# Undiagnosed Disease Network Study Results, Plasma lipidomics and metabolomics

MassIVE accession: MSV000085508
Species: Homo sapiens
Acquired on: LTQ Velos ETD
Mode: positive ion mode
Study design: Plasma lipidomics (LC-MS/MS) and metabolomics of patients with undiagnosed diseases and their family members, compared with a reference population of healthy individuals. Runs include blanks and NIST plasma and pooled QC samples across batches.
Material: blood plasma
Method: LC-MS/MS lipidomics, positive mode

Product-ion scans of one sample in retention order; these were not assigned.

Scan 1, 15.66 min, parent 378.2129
'95.1191': 7
'97.0594': 17
'99.0694': 38
'101.0461': 16
'111.1220': 18
'113.1026': 20
'115.1203': 27
'123.1380': 16
'141.0800': 16
'155.1469': 8
'157.1161': 28
'195.2164': 6
'248.2082': 13
'318.2772': 19
'327.1333': 11
'332.1537': 10
'343.0331': 17
'359.3814': 11
'360.2731': 76
'361.1484': 68
'369.6811': 7
'378.2184': 100

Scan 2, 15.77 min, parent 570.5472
'123.1322': 8
'135.1442': 20
'137.1449': 10
'149.1765': 11
'151.1889': 9
'225.2384': 100
'311.3377': 8
'328.3758': 32
'496.6054': 27
'513.3475': 11
'514.3447': 88
'552.6320': 8
'553.4702': 51

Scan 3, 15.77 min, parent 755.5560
'95.0855': 3
'109.1013': 2
'121.1015': 1
'123.1172': 1
'125.0000': 3
'135.1172': 2
'155.0104': 1
'184.0738': 100
'185.0774': 12
'225.2218': 5
'254.2868': 2
'272.2969': 5
'299.2587': 3
'312.2551': 1
'346.3347': 3
'359.3293': 4
'570.5483': 74

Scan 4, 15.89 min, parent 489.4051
'165.1460': 2
'211.1334': 2
'317.1413': 8
'328.2855': 2
'359.2857': 3
'373.2357': 3
'377.2134': 13
'389.2255': 2
'401.4022': 3
'422.2575': 3
'429.4262': 9
'430.2461': 3
'431.3766': 100
'445.3225': 3
'447.5287': 27
'453.3889': 4
'454.3303': 2
'470.7187': 4
'471.4302': 19
'472.3421': 18
'478.4898': 2
'480.9133': 10

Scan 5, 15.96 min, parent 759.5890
'184.0738': 6
'281.1000': 16
'282.0806': 7
'283.0839': 6
'355.1565': 6
'429.1133': 10
'430.0735': 6
'503.0765': 16
'504.1871': 17
'505.1375': 5
'555.2284': 5
'629.5215': 13
'640.4963': 8
'699.5394': 26
'700.5510': 43
'701.4972': 18
'715.5359': 5
'724.5463': 8
'729.4009': 9
'741.5260': 29
'742.3200': 20
'759.5776': 100

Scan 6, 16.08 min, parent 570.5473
'123.0929': 6
'135.0891': 8
'149.1300': 5
'207.1992': 5
'225.1897': 48
'254.2531': 20
'271.3284': 6
'272.2672': 100
'311.3470': 5
'328.3649': 16
'496.5093': 17
'535.1949': 5
'552.4266': 7
'553.3874': 35

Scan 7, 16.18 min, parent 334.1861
'99.1285': 15
'111.0823': 17
'113.0600': 20
'115.1551': 15
'123.0905': 7
'131.0200': 8
'149.0938': 9
'157.1242': 14
'167.0585': 10
'169.1423': 15
'171.2054': 23
'204.1732': 6
'215.1229': 28
'257.2213': 9
'271.2917': 7
'274.0250': 13
'276.1827': 7
'298.1207': 7
'299.1368': 22
'306.2498': 8
'316.2060': 50
'317.0960': 100

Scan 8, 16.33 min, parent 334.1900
'99.1311': 11
'101.1262': 31
'109.0138': 9
'111.1136': 12
'113.0775': 19
'115.0837': 21
'123.1647': 13
'139.1299': 8
'149.0867': 16
'157.1561': 29
'167.0921': 17
'169.2025': 35
'171.1774': 23
'204.2563': 6
'215.2550': 48
'238.2477': 7
'243.0324': 9
'271.2094': 9
'274.0439': 9
'299.2015': 15
'316.2736': 86
'317.2407': 100

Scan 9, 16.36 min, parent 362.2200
'99.0553': 18
'111.1388': 7
'113.1047': 15
'115.0892': 11
'123.1134': 13
'132.1642': 9
'139.1503': 6
'141.1587': 8
'157.0885': 13
'215.0216': 8
'221.9361': 7
'231.1973': 8
'242.8857': 14
'255.1292': 5
'285.1454': 5
'302.3357': 13
'317.2559': 6
'326.2938': 8
'327.2277': 14
'343.3053': 5
'344.3219': 41
'345.2070': 100

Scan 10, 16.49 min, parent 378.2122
'97.0815': 35
'99.1058': 45
'113.0851': 32
'115.1212': 34
'123.1305': 18
'137.1316': 8
'141.1556': 20
'155.1943': 13
'157.1133': 38
'191.1999': 9
'231.0853': 11
'248.2030': 26
'290.2360': 10
'315.2981': 13
'318.1463': 23
'319.3026': 11
'336.3393': 8
'342.3472': 8
'343.2464': 20
'359.4447': 22
'360.2933': 84
'361.1901': 100

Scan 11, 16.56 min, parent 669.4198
'123.0417': 19
'137.0576': 6
'181.0839': 14
'193.0837': 9
'195.0999': 15
'209.0784': 11
'221.1155': 7
'223.0934': 8
'235.1285': 6
'237.1104': 18
'251.1274': 7
'253.1038': 8
'267.1212': 10
'281.1392': 7
'283.2640': 100
'284.2671': 22
'295.1533': 8
'311.2950': 90
'312.2977': 29
'499.2468': 10
'531.3928': 12
'555.2997': 9

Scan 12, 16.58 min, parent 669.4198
'237.1424': 21
'283.2310': 92
'284.3243': 32
'295.2466': 20
'309.1315': 16
'311.2665': 100
'312.3605': 31
'353.2010': 26
'366.8590': 32
'381.2964': 18
'425.2411': 36
'481.3559': 17
'511.3006': 16
'531.4859': 27
'539.2856': 62
'555.3373': 28
'581.3285': 48
'609.3524': 54
'610.4432': 16
'611.4361': 43
'651.4962': 82
'652.4008': 24

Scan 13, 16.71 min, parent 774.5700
'184.0756': 100
'392.3463': 4
'496.4979': 2
'502.4794': 2
'503.4002': 2
'512.3564': 2
'633.6661': 2
'635.2448': 2
'644.3930': 2
'647.8155': 2
'686.3096': 2
'703.6568': 2
'714.6248': 4
'715.5937': 9
'716.6061': 5
'730.5034': 2
'739.7189': 3
'752.7186': 2
'755.9965': 4
'756.6942': 25
'757.6553': 29
'765.5049': 2

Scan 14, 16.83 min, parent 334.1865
'99.0376': 11
'109.0924': 7
'111.1293': 15
'113.1196': 9
'115.0386': 20
'131.0689': 6
'149.0305': 10
'153.1508': 7
'157.1293': 20
'167.1840': 13
'169.1712': 16
'171.1940': 11
'204.2027': 9
'215.1520': 24
'221.9128': 7
'246.1169': 8
'257.0286': 9
'298.3642': 6
'299.2292': 15
'306.2258': 6
'316.2393': 54
'317.2448': 100

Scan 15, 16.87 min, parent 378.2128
'95.1313': 12
'97.1163': 23
'99.0541': 40
'101.0902': 22
'109.1133': 13
'111.0803': 27
'113.0328': 25
'115.1356': 38
'123.1127': 20
'131.1750': 13
'141.1183': 16
'155.1727': 14
'157.0368': 59
'195.2295': 11
'248.1826': 25
'318.2639': 30
'332.3628': 15
'342.2670': 15
'343.1989': 18
'359.4193': 13
'360.3174': 92
'361.1438': 100

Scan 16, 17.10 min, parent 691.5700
'125.0001': 2
'184.0738': 100
'185.0775': 27
'186.0782': 11

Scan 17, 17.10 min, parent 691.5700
'184.0761': 100
'185.0670': 26
'186.0785': 10
'571.5731': 1
'592.6581': 5
'593.6125': 7
'672.6597': 6
'673.6918': 12
'691.5630': 9

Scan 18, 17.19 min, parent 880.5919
'502.3709': 9
'556.5480': 81
'576.2990': 21
'599.6190': 7
'600.4267': 8
'605.5180': 8
'607.4042': 8
'695.4866': 8
'712.5123': 10
'750.5070': 8
'792.6644': 7
'793.5906': 18
'820.5404': 38
'821.7132': 25
'822.6522': 14
'844.5363': 25
'845.5605': 10
'848.7148': 9
'862.6459': 33
'863.7121': 21
'872.1800': 9
'880.5840': 100

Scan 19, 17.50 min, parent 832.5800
'184.0240': 100
'185.0659': 2
'355.0898': 4
'478.4625': 2
'520.3823': 1
'552.4019': 1
'554.3849': 1
'570.3521': 1
'576.3044': 2
'649.6910': 1
'745.6622': 3
'772.6173': 4
'773.5528': 12
'779.6465': 1
'794.6653': 2
'796.6533': 1
'804.5836': 3
'805.6729': 2
'806.5846': 1
'813.8342': 2
'814.7295': 5
'815.7870': 4

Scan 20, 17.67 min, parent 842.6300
'502.4800': 15
'588.7233': 5
'600.2787': 7
'629.7032': 6
'630.7509': 7
'659.4195': 5
'712.5855': 6
'739.0726': 5
'756.6398': 12
'757.7391': 15
'782.7256': 14
'783.6928': 17
'784.6700': 23
'802.3306': 5
'804.6616': 100
'805.7356': 30
'806.6625': 6
'807.6526': 6
'810.6796': 9
'824.6606': 29
'825.7095': 15
'831.7506': 10

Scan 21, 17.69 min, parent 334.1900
'97.0666': 20
'101.1256': 26
'109.0391': 10
'113.0651': 13
'141.1035': 11
'149.1427': 20
'152.0780': 6
'157.1917': 15
'167.1244': 7
'169.1390': 12
'171.1782': 19
'213.1105': 5
'215.1958': 37
'241.2064': 6
'243.1938': 6
'257.2583': 6
'271.2532': 10
'274.3000': 8
'298.1636': 7
'299.1361': 20
'316.2055': 62
'317.2515': 100

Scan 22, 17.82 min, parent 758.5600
'184.0296': 100
'185.0468': 23
'186.0546': 7
'503.2735': 1

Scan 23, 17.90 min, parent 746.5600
'184.0328': 100
'185.0549': 25
'186.0267': 7
'621.5159': 4
'622.5480': 11
'728.6805': 2
'729.5696': 2

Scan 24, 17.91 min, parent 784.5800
'184.0449': 100
'185.0341': 16
'186.0593': 3
'724.5099': 7
'725.5081': 5
'784.5784': 3

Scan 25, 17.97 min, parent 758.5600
'184.0504': 100
'185.0295': 23
'186.0558': 8
'281.0579': 2
'429.1088': 1
'497.4424': 1
'503.1312': 2
'634.5104': 1

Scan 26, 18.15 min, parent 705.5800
'125.0000': 2
'184.0737': 100
'185.0772': 27
'186.0780': 11

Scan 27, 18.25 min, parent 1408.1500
'367.1824': 1
'685.6345': 2
'686.6326': 3
'703.6989': 88
'704.6226': 100
'705.5931': 19
'717.6398': 4
'718.6565': 4
'806.7611': 1
'807.7526': 1
'886.1561': 7
'886.7682': 54
'887.6910': 83
'888.6724': 19

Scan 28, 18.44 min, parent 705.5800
'125.0000': 4
'184.0737': 100
'185.0773': 25
'186.0782': 11

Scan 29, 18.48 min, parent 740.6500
'184.0732': 100
'185.0622': 24
'186.1370': 8
'520.6140': 1
'599.6663': 8
'681.5060': 1
'710.8557': 14
'721.7572': 3
'722.7741': 16
'723.7438': 2

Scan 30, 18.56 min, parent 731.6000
'125.0000': 2
'184.0737': 100
'185.0773': 25
'186.0779': 12
